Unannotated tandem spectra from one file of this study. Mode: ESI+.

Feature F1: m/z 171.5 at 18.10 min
#|mass|int
1|152.9|100
2|84.8|23
3|154.0|11
4|125.9|10
5|125.0|9
6|143.0|5
7|143.9|4
8|162.1|4
9|158.9|4
10|147.5|4
11|156.2|3
12|129.3|3
13|159.8|3
14|86.1|3
15|110.6|2
16|112.9|2
17|154.9|2
18|151.0|2
19|83.9|2
20|163.1|2
21|127.0|2
22|69.9|2

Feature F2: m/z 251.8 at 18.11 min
#|mass|int
1|208.0|100
2|234.0|72
3|223.1|67
4|235.0|60
5|185.1|57
6|148.9|51
7|165.9|47
8|192.9|39
9|233.0|35
10|190.9|32
11|201.1|25
12|83.9|20
13|118.9|16
14|164.9|15
15|110.0|14
16|178.1|14
17|207.1|12
18|224.2|11
19|205.9|10
20|243.3|10
21|102.0|10
22|137.9|8

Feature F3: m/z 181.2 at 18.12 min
#|mass|int
1|163.0|100
2|153.0|57
3|163.9|40
4|162.0|34
5|119.0|30
6|124.9|29
7|137.0|26
8|135.9|24
9|154.0|19
10|165.1|16
11|138.0|13
12|152.0|11
13|168.6|10
14|112.7|10
15|121.0|9
16|111.9|9
17|155.0|9
18|122.9|8
19|160.5|7
20|140.1|7
21|109.0|6
22|144.8|6

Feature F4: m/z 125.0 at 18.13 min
#|mass|int
1|69.9|100
2|97.0|40
3|95.1|11
4|108.1|9
5|79.8|7
6|107.0|2

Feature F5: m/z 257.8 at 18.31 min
#|mass|int
1|139.9|100
2|243.0|22
3|210.0|14
4|240.1|9
5|241.1|5
6|198.0|5
7|239.0|4
8|213.0|4
9|166.8|3
10|141.0|3
11|222.1|2
12|214.1|2
13|182.0|2
14|129.0|2
15|231.0|2
16|244.0|1
17|215.0|1
18|211.1|1
19|197.0|1

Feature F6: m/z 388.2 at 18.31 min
#|mass|int
1|207.9|100
2|370.2|35
3|271.1|21
4|327.9|19
5|371.1|16
6|344.0|14
7|369.2|13
8|343.0|11
9|227.0|9
10|270.1|8
11|345.0|7
12|118.1|7
13|273.0|7
14|298.0|6
15|327.1|4
16|250.9|4
17|342.2|4
18|268.0|3
19|211.1|3
20|359.4|3
21|206.9|3
22|304.2|3

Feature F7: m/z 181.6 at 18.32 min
#|mass|int
1|165.0|100
2|136.0|30
3|164.0|19
4|153.0|13
5|160.6|13
6|163.0|12
7|118.9|9
8|124.9|7
9|169.4|7
10|122.9|6
11|153.9|6
12|137.0|4
13|95.9|4
14|137.9|4
15|151.9|2
16|154.9|2
17|139.9|2
18|112.9|2
19|135.0|2
20|109.0|2
21|138.9|2
22|100.1|2

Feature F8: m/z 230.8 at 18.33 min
#|mass|int
1|186.0|100
2|200.9|54
3|213.1|32
4|212.0|25
5|202.0|25
6|203.0|15
7|184.0|13
8|173.9|10
9|169.0|8
10|182.0|8
11|172.0|7
12|214.0|7
13|157.0|6
14|197.0|6
15|188.9|6
16|221.4|6
17|126.9|6
18|187.0|6
19|159.0|5
20|126.0|4
21|185.1|4
22|129.9|4

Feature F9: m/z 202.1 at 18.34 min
#|mass|int
1|173.9|100
2|157.1|65
3|168.9|45
4|168.0|36
5|160.0|31
6|175.0|22
7|176.0|21
8|170.1|13
9|185.9|13
10|155.0|11
11|158.0|10
12|155.9|7
13|161.0|7
14|105.0|6
15|162.2|4
16|97.0|3
17|184.9|3
18|130.0|3
19|163.2|3
20|80.0|2
21|159.0|2
22|161.6|2

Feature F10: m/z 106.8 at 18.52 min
#|mass|int
1|94.4|100
2|97.0|63
3|59.9|50
4|85.4|34
5|91.8|22
6|96.0|20
7|92.5|15
8|88.0|10
9|103.4|9
10|101.7|6
11|82.8|4
12|78.0|4

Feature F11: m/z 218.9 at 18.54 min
#|mass|int
1|119.1|100
2|201.0|93
3|102.1|72
4|175.2|59
5|129.1|45
6|200.0|41
7|84.0|40
8|182.9|17
9|190.8|16
10|171.3|16
11|182.2|14
12|130.2|14
13|109.2|13
14|168.6|12
15|188.4|12
16|117.9|12
17|162.2|11
18|111.1|11
19|190.3|10
20|151.1|9
21|150.2|6
22|119.8|6

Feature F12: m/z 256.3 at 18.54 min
#|mass|int
1|195.0|100
2|196.0|85
3|238.0|83
4|140.0|48
5|239.1|29
6|122.9|16
7|197.0|15
8|194.0|13
9|213.1|10
10|237.2|7
11|221.0|6
12|240.0|5
13|124.0|3
14|165.1|3
15|212.0|2
16|214.1|2
17|167.0|2
18|222.0|2
19|185.0|1
20|210.0|1
21|211.0|1
22|198.0|1

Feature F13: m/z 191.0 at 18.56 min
#|mass|int
1|130.9|100
2|145.0|77
3|160.9|33
4|121.7|21
5|162.8|11
6|149.0|7
7|173.1|7
8|148.5|7
9|147.9|5
10|176.2|4
11|170.5|3
12|179.1|2
13|130.0|2

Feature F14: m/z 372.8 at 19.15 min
#|mass|int
1|254.1|100
2|255.1|69
3|191.9|53
4|118.0|31
5|281.5|10
6|355.1|10
7|354.1|7
8|211.1|7
9|329.0|5
10|119.1|5
11|344.8|4
12|256.2|4
13|328.2|3
14|343.9|3
15|356.1|2
16|337.3|2
17|343.0|2
18|191.0|2
19|242.9|2
20|303.9|2
21|353.2|2
22|326.2|2

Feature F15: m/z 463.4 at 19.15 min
#|mass|int
1|445.1|100
2|444.2|50
3|348.2|48
4|365.1|39
5|347.1|38
6|446.2|35
7|403.1|23
8|366.1|22
9|418.1|20
10|419.2|12
11|334.1|11
12|427.1|11
13|346.1|11
14|420.1|9
15|340.0|9
16|343.1|9
17|402.1|9
18|358.0|8
19|349.1|8
20|403.9|8
21|447.1|7
22|394.1|7

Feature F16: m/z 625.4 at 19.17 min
#|mass|int
1|607.2|100
2|606.1|58
3|608.1|55
4|524.4|51
5|511.0|28
6|494.1|27
7|424.3|25
8|552.2|25
9|550.1|22
10|566.2|20
11|419.2|19
12|417.1|17
13|582.1|16
14|609.2|16
15|423.4|14
16|496.2|13
17|580.1|13
18|581.2|13
19|324.2|12
20|551.2|12
21|495.1|11
22|433.1|10

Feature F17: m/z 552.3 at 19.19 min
#|mass|int
1|509.4|100
2|535.5|32
3|399.1|18
4|472.9|11
5|533.9|9
6|479.4|4
7|452.6|3

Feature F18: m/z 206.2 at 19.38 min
#|mass|int
1|188.0|100
2|187.0|56
3|75.8|16
4|189.0|8
5|146.8|8
6|196.3|5
7|162.0|4
8|144.9|4
9|160.0|3
10|130.0|2
11|174.9|2
12|177.0|2
13|178.1|2
14|179.0|1
15|193.4|1
16|137.0|1
17|122.9|1
18|161.0|1
19|192.8|1
20|191.0|1
21|135.0|1
22|194.7|1

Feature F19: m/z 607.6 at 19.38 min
#|mass|int
1|588.0|100
2|589.0|72
3|590.0|23
4|330.0|19
5|331.0|17
6|348.0|10
7|561.1|9
8|349.0|9
9|332.0|9
10|562.1|6
11|507.3|6
12|356.0|6
13|573.0|5
14|355.0|5
15|350.0|4
16|591.0|4
17|307.2|4
18|577.1|4
19|558.1|4
20|345.0|3
21|559.1|3
22|574.0|3

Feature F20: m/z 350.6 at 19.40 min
#|mass|int
1|289.9|100
2|332.1|67
3|254.0|52
4|230.1|34
5|333.1|23
6|260.0|18
7|334.2|15
8|306.2|14
9|291.1|9
10|253.1|9
11|314.1|8
12|208.1|7
13|188.0|6
14|272.0|6
15|235.1|6
16|236.1|6
17|305.1|5
18|288.2|5
19|331.2|5
20|315.2|5
21|170.0|4
22|307.1|4

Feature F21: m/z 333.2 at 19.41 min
#|mass|int
1|314.2|100
2|288.2|93
3|315.2|47
4|180.8|38
5|316.1|27
6|304.3|25
7|305.2|20
8|168.0|15
9|317.3|14
10|265.2|13
11|271.9|12
12|183.2|12
13|291.0|11
14|231.1|11
15|289.1|10
16|174.8|10
17|290.1|8
18|217.1|8
19|166.8|8
20|261.5|7
21|111.4|6
22|225.2|6

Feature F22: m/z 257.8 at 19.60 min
#|mass|int
1|139.9|100
2|243.0|17
3|210.0|11
4|240.1|7
5|241.0|5
6|239.1|4
7|141.0|4
8|198.0|3
9|213.0|3
10|128.9|2
11|231.0|2
12|214.0|2
13|166.9|2
14|222.0|1
15|244.0|1

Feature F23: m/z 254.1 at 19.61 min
#|mass|int
1|195.1|100
2|194.1|86
3|237.0|82
4|212.1|6
5|220.1|5
6|236.1|1

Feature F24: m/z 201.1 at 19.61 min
#|mass|int
1|191.0|100
2|183.0|55
3|170.0|42
4|191.7|18
5|154.9|18
6|182.0|16
7|129.0|8
8|184.0|6
9|140.9|5
10|170.6|4
11|73.9|3
12|157.9|3
13|121.0|3
14|173.9|3
15|161.0|3
16|156.0|2
17|171.1|2
18|154.1|2
19|155.5|2
20|159.0|2
21|172.9|1
22|152.0|1

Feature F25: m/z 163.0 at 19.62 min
#|mass|int
1|59.9|100
2|103.0|81
3|101.9|32
4|135.0|28
5|145.0|21
6|143.9|21
7|151.0|19
8|105.0|12
9|118.0|10
10|152.8|9
11|132.9|8
12|121.0|7
13|120.0|7
14|153.5|6
15|154.0|6
16|60.9|6
17|132.0|5
18|85.0|5
19|134.0|5
20|148.8|4
21|142.0|4
22|115.0|4

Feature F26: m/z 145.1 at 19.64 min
#|mass|int
1|97.9|100
2|117.1|34
3|96.9|31
4|84.0|16
5|102.0|16
6|126.1|9
7|127.9|6
8|116.0|6
9|114.0|5
10|71.9|4
11|126.9|4
12|135.1|3
13|103.0|3
14|85.1|3
15|129.0|3
16|99.3|1

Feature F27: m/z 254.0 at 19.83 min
#|mass|int
1|195.0|100
2|194.1|84
3|237.1|84
4|196.0|7
5|212.0|6
6|238.0|6
7|220.1|5
8|140.0|1
9|236.1|1
10|185.1|1
11|209.0|1

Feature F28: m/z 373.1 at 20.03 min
#|mass|int
1|255.1|100
2|191.9|54
3|254.1|50
4|355.2|33
5|211.0|27
6|117.9|27
7|354.1|16
8|256.2|15
9|282.7|11
10|329.0|10
11|344.9|10
12|192.9|10
13|281.9|10
14|356.1|9
15|328.1|9
16|327.1|8
17|118.9|8
18|343.2|8
19|253.1|6
20|337.1|5
21|313.0|5
22|257.1|4

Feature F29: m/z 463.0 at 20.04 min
#|mass|int
1|403.1|100
2|445.1|81
3|348.2|49
4|343.0|45
5|444.1|45
6|446.2|39
7|366.2|26
8|373.2|19
9|365.2|18
10|367.2|17
11|419.2|16
12|447.2|15
13|418.2|14
14|402.1|14
15|349.2|13
16|427.2|12
17|347.1|12
18|420.1|11
19|421.1|8
20|359.0|7
21|355.2|7
22|390.2|6

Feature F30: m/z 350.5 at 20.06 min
#|mass|int
1|333.1|100
2|315.1|89
3|254.0|57
4|289.9|47
5|332.0|46
6|297.2|19
7|230.0|19
8|260.1|16
9|331.1|14
10|334.2|14
11|291.0|12
12|235.9|12
13|147.1|9
14|251.2|6
15|306.1|6
16|169.9|6
17|261.0|6
18|128.1|5
19|235.1|5
20|231.1|5
21|237.1|5
22|273.1|4

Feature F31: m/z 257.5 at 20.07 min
#|mass|int
1|139.9|100
2|242.9|22
3|239.1|11
4|210.0|10
5|240.1|9
6|197.0|5
7|198.0|4
8|241.0|4
9|166.8|4
10|212.9|3
11|196.0|3
12|222.0|3
13|129.0|2
14|231.0|2
15|140.9|2
16|214.0|2
17|182.2|1

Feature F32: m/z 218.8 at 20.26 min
#|mass|int
1|200.9|100
2|118.0|100
3|175.0|77
4|200.1|54
5|119.0|48
6|183.1|45
7|102.0|25
8|89.8|23
9|163.0|18
10|206.4|16
11|169.7|16
12|171.1|10
13|147.9|9

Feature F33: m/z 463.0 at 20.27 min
#|mass|int
1|445.1|100
2|444.2|69
3|347.1|47
4|365.1|39
5|348.2|37
6|403.0|35
7|446.2|29
8|418.1|27
9|401.9|16
10|366.2|15
11|346.1|13
12|432.1|13
13|404.0|12
14|419.1|11
15|372.1|10
16|333.2|10
17|373.0|10
18|357.3|9
19|396.0|9
20|377.9|9
21|426.1|9
22|342.1|9

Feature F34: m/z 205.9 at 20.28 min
#|mass|int
1|188.0|100
2|187.0|49
3|75.8|16
4|189.0|9
5|146.9|6
6|192.8|3
7|162.0|3
8|144.9|2
9|195.9|2
10|196.5|2
11|158.9|2
12|135.1|2
13|129.9|1
14|149.0|1
15|185.1|1
16|160.0|1
17|197.0|1
18|136.1|1
19|175.0|1
20|177.1|1
21|193.9|1
22|163.1|1

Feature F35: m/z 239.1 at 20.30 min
#|mass|int
1|222.0|100
2|196.0|92
3|211.1|38
4|197.1|34
5|129.1|24
6|195.1|23
7|194.1|22
8|168.0|21
9|223.2|15
10|167.0|13
11|221.0|13
12|83.0|11
13|210.4|9
14|110.1|9
15|153.2|7
16|148.9|6
17|138.1|6
18|169.1|6
19|120.8|6
20|190.8|5
21|160.8|5
22|225.2|4

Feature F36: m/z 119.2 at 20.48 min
#|mass|int
1|57.8|100
2|58.8|84
3|71.8|15
4|100.9|9
5|73.0|3
6|102.2|2
7|100.0|1
8|103.0|1

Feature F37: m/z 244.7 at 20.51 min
#|mass|int
1|227.0|100
2|217.0|78
3|226.0|57
4|181.0|52
5|185.0|39
6|119.9|36
7|230.0|26
8|200.1|19
9|146.9|18
10|228.0|17
11|213.9|11
12|229.0|10
13|234.9|10
14|118.0|9
15|235.8|9
16|216.1|9
17|129.0|8
18|198.0|8
19|111.8|8
20|201.0|8
21|199.0|7
22|154.9|7

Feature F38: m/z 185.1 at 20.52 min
#|mass|int
1|168.1|100
2|157.0|73
3|166.1|42
4|155.0|41
5|115.0|22
6|154.1|21
7|140.1|17
8|156.1|16
9|99.8|13
10|123.8|9
11|125.1|9
12|139.1|8
13|167.1|8
14|158.0|6
15|143.0|5
16|69.9|3
17|169.0|2
18|86.0|2

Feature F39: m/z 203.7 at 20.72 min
#|mass|int
1|142.9|100
2|184.9|70
3|186.0|45
4|112.9|39
5|73.8|26
6|174.9|24
7|158.0|18
8|157.1|18
9|143.8|12
10|85.9|9
11|117.2|8
12|179.7|8
13|101.8|8
14|118.1|7
15|84.5|6
16|109.2|6
17|187.0|6
18|161.2|5
19|102.9|5
20|184.3|4
21|115.7|4
22|173.0|3

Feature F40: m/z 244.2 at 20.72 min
#|mass|int
1|225.0|100
2|226.0|79
3|217.0|46
4|227.0|43
5|167.9|30
6|119.9|21
7|230.0|19
8|185.0|18
9|181.0|14
10|215.0|14
11|228.2|11
12|129.0|10
13|229.1|8
14|199.1|8
15|210.1|8
16|200.1|7
17|198.1|6
18|155.0|5
19|147.0|5
20|156.0|5
21|209.1|5
22|184.1|5

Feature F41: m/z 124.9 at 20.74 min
#|mass|int
1|106.0|100
2|112.9|41
3|107.0|37
4|82.9|27
5|81.0|10
6|113.6|9
7|115.9|7
8|97.0|6
9|104.0|6
10|110.9|2

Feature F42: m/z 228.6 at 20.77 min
#|mass|int
1|211.1|100
2|210.1|88
3|201.0|49
4|169.0|18
5|181.1|12
6|168.0|12
7|212.1|10
8|174.0|10
9|209.1|8
10|183.1|5
11|69.9|5
12|157.0|4
13|84.0|3
14|114.0|3
15|116.0|3
16|152.1|2
17|130.1|2
18|155.0|2
19|139.0|2
20|186.2|2
21|129.1|2
22|166.1|2

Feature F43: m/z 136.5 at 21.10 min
#|mass|int
1|94.9|100
2|117.9|99
3|108.9|79
4|80.9|77
5|118.8|54
6|90.9|44
7|89.9|30
8|107.9|17
9|89.0|16
10|94.0|13
11|73.9|9
12|92.9|6
13|107.0|6
14|120.0|5
15|56.8|5
16|53.9|5
17|92.0|4
18|72.9|3
19|87.9|3
20|79.1|2
21|125.9|2
22|97.9|2

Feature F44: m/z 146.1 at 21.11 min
#|mass|int
1|126.9|100
2|127.9|22
3|128.9|13
4|116.9|10
5|98.9|9
6|84.8|9
7|102.9|7
8|109.0|7
9|70.8|6
10|117.9|5
11|96.9|4
12|100.0|3
13|105.0|3
14|68.8|3
15|129.9|2
16|85.9|2
17|119.0|2
18|110.0|1
19|97.9|1
20|82.9|1

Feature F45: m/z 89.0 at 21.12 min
#|mass|int
1|71.8|100
2|70.8|84
3|69.9|37
4|60.8|12
5|59.8|4

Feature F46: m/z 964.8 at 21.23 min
#|mass|int
1|944.8|100
2|946.0|60
3|946.9|23
4|947.9|11
5|918.9|8
6|926.9|6
7|934.8|5
8|500.7|4
9|418.3|4
10|849.6|3
11|516.4|2
12|916.9|2
13|446.5|2
14|513.6|2
15|949.0|2
16|530.4|2
17|484.9|2
18|506.8|2
19|436.9|2
20|486.8|1
21|431.6|1
22|497.6|1

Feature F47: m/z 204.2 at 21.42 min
#|mass|int
1|186.9|100
2|184.9|85
3|157.1|40
4|161.1|36
5|128.9|33
6|157.8|33
7|147.0|30
8|159.1|25
9|186.0|24
10|142.9|24
11|133.1|21
12|110.9|18
13|169.3|14
14|134.1|14
15|174.0|14
16|175.1|13
17|168.1|13
18|166.1|12
19|119.9|11
20|149.2|11
21|109.1|11
22|145.0|10

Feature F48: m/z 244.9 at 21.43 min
#|mass|int
1|227.0|100
2|226.1|55
3|217.0|38
4|181.0|37
5|230.0|34
6|185.0|27
7|200.0|19
8|228.0|17
9|119.9|16
10|111.9|16
11|146.9|14
12|198.0|13
13|229.0|9
14|235.9|9
15|118.1|8
16|199.0|8
17|235.1|8
18|156.0|8
19|184.0|7
20|214.2|7
21|192.1|5
22|155.0|5

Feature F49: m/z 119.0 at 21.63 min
#|mass|int
1|57.8|100
2|58.8|75
3|71.9|54
4|100.8|6
5|101.9|4
6|100.1|2
7|72.9|1

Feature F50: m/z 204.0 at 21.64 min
#|mass|int
1|184.9|100
2|142.9|73
3|73.9|34
4|112.9|22
5|186.1|14
6|87.9|7
7|160.1|7
8|175.0|7
9|187.0|7
10|143.8|7
11|158.0|6
12|144.9|5
13|175.8|5
14|127.0|4
15|161.0|4
16|185.5|4
17|167.2|4
18|163.0|4
19|162.0|4
20|156.8|4
21|132.1|4
22|173.1|3

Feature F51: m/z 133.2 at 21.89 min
#|mass|int
1|85.9|100
2|114.9|27
3|86.9|21
4|89.9|13
5|115.9|10
6|125.0|7
7|105.0|3
8|113.9|2
9|90.9|2
10|120.8|1

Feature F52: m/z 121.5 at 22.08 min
#|mass|int
1|112.4|100
2|109.8|57
3|92.9|57
4|72.8|50
5|94.0|31
6|113.0|16
7|105.1|12
8|102.9|6
9|91.9|6
10|103.9|6
11|121.2|6
12|81.0|6
13|115.9|3
14|85.0|3
15|87.4|3

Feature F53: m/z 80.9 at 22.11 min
#|mass|int
1|69.8|100
2|78.9|34
3|60.9|21

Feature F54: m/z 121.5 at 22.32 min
#|mass|int
1|109.4|100
2|112.4|67
3|108.8|58
4|93.0|55
5|72.8|42
6|109.9|38
7|100.1|30
8|113.0|24
9|110.5|22
10|74.9|18
11|101.2|14
12|118.8|13
13|92.4|10
14|104.9|9
15|83.0|9
16|93.9|9
17|111.6|8
18|107.3|7
19|116.2|5
20|114.8|5
21|121.4|4
22|85.0|4

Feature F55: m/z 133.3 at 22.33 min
#|mass|int
1|85.9|100
2|86.9|36
3|114.9|24
4|89.9|21
5|104.9|15
6|124.9|10
7|115.9|9
8|90.8|5
9|113.9|3
10|72.9|2
11|57.9|1
12|105.9|1

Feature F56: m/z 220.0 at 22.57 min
#|mass|int
1|118.9|100
2|116.9|86
3|201.4|70
4|202.0|41
5|101.9|40
6|203.0|29
7|204.1|27
8|156.2|24
9|210.8|18
10|148.2|10
11|157.0|8

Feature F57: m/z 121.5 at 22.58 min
#|mass|int
1|109.9|100
2|93.0|99
3|112.4|72
4|109.3|69
5|72.9|54
6|94.0|52
7|118.4|44
8|101.0|34
9|107.6|23
10|111.9|22
11|106.8|20
12|118.9|20
13|92.4|17
14|103.1|17
15|104.9|15
16|87.4|9
17|116.0|8
18|56.9|4
19|116.8|4
20|104.0|3

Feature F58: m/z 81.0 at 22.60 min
#|mass|int
1|69.8|100
2|78.8|34
3|60.9|20

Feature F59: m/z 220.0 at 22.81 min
#|mass|int
1|119.0|100
2|176.1|66
3|202.2|49
4|102.0|48
5|201.0|37
6|198.7|23
7|117.1|23
8|155.0|17
9|89.9|16
10|173.1|14
11|158.9|12
12|217.3|12
13|178.0|9
14|204.2|9
15|118.2|9
16|130.0|9
17|160.0|7
18|150.9|7
19|162.2|6
20|216.6|5
21|120.2|5
22|148.0|5

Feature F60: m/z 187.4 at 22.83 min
#|mass|int
1|169.0|100
2|145.9|78
3|157.9|44
4|142.0|30
5|168.0|27
6|170.0|17
7|158.9|15
8|141.0|10
9|144.0|8
10|143.0|7
11|175.8|7
12|112.9|6
13|160.1|5
14|121.9|5
15|69.9|5
16|126.9|4
17|137.9|4
18|114.9|3
19|140.1|3
20|125.9|3
21|116.0|3
22|113.9|3

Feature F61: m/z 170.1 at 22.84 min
#|mass|int
1|112.8|100
2|141.0|96
3|142.0|30
4|152.1|25
5|84.8|14
6|123.1|10
7|113.9|10
8|84.0|9
9|150.8|8
10|140.4|7
11|112.0|5
12|109.8|5
13|109.0|5
14|151.3|4
15|143.1|4
16|96.0|3
17|100.1|3
18|139.0|3
19|129.0|3
20|124.0|3
21|125.0|3
22|128.0|2

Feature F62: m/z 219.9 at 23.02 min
#|mass|int
1|119.0|100
2|201.0|54
3|176.0|46
4|101.9|44
5|202.1|40
6|175.0|31
7|118.5|22
8|90.0|19
9|116.8|10
10|176.9|9
11|174.5|8
12|211.6|7
13|165.8|7
14|118.0|7
15|159.0|7
16|183.2|6
17|203.3|5
18|196.1|5
19|206.1|4
20|128.8|3
21|139.9|3
22|132.9|3

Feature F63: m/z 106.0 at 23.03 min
#|mass|int
1|87.9|100
2|87.0|69
3|60.0|23
4|96.0|21
5|94.0|21
6|94.5|19
7|91.4|18
8|103.4|16
9|100.8|13
10|97.0|13
11|93.3|9
12|78.0|9
13|105.9|9
14|102.2|5
15|97.5|4
16|99.3|4
17|85.0|3
18|85.9|2
19|98.0|1

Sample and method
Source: Streptomyces roseosporus
Instrument: LTQ FT
Run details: method: nanoDESI-MS, LTQ FT; treatment: untreated control; material: colony on agar; time: day 3; medium: agar medium; extract: polar
Data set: Streptomyces roseosporus vs. bacterial signaling metabolite
